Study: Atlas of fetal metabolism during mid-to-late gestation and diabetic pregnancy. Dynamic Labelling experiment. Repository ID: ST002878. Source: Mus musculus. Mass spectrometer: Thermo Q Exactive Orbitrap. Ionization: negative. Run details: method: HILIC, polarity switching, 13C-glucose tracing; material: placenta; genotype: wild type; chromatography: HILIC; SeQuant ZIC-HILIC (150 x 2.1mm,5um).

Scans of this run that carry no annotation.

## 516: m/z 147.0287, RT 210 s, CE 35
[73.0593, 43] [85.0279, 45] [124.0438, 55] [147.0280, 100]

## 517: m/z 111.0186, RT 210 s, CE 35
[68.9943, 100] [69.0331, 6] [85.0277, 12] [86.8868, 7]

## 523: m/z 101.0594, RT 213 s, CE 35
[57.0331, 100] [63.2754, 28] [78.1218, 33]

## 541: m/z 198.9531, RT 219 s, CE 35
[77.8903, 5] [83.0488, 7] [128.9956, 12] [180.9425, 31] [198.9531, 100]

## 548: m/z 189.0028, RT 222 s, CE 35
[58.0046, 3] [59.0125, 39] [71.0124, 29] [72.9917, 12] [73.0281, 3] [74.0233, 8] [89.0230, 100] [96.0316, 2] [99.0552, 5] [111.0550, 4] [117.0179, 13] [127.0751, 2] [135.0285, 2] [143.0449, 12] [155.0453, 13]

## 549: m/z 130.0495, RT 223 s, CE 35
[88.0390, 100] [130.0496, 12]

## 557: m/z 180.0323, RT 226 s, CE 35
[72.9916, 21] [119.0491, 45] [135.0437, 61] [163.0387, 100]

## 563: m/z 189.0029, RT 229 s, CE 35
[74.0233, 24] [82.9529, 24] [84.9497, 48] [85.0280, 56] [87.0070, 26] [110.9969, 19] [111.0075, 43] [129.0183, 31] [147.0478, 100]

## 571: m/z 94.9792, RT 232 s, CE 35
[76.9686, 100] [94.9792, 83]

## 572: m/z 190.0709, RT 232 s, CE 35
[58.0258, 2] [58.0284, 9] [71.0124, 2] [74.0233, 13] [84.0440, 5] [89.0229, 6] [90.0264, 5] [102.0546, 58] [113.0277, 2] [128.0339, 7] [144.0441, 4] [146.0444, 100] [190.0703, 9]

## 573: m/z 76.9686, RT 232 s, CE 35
[59.9660, 1] [76.9687, 100]

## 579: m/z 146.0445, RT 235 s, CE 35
[59.0126, 100] [69.2162, 82] [69.2206, 77] [72.0655, 91] [102.9432, 84] [129.1858, 81]
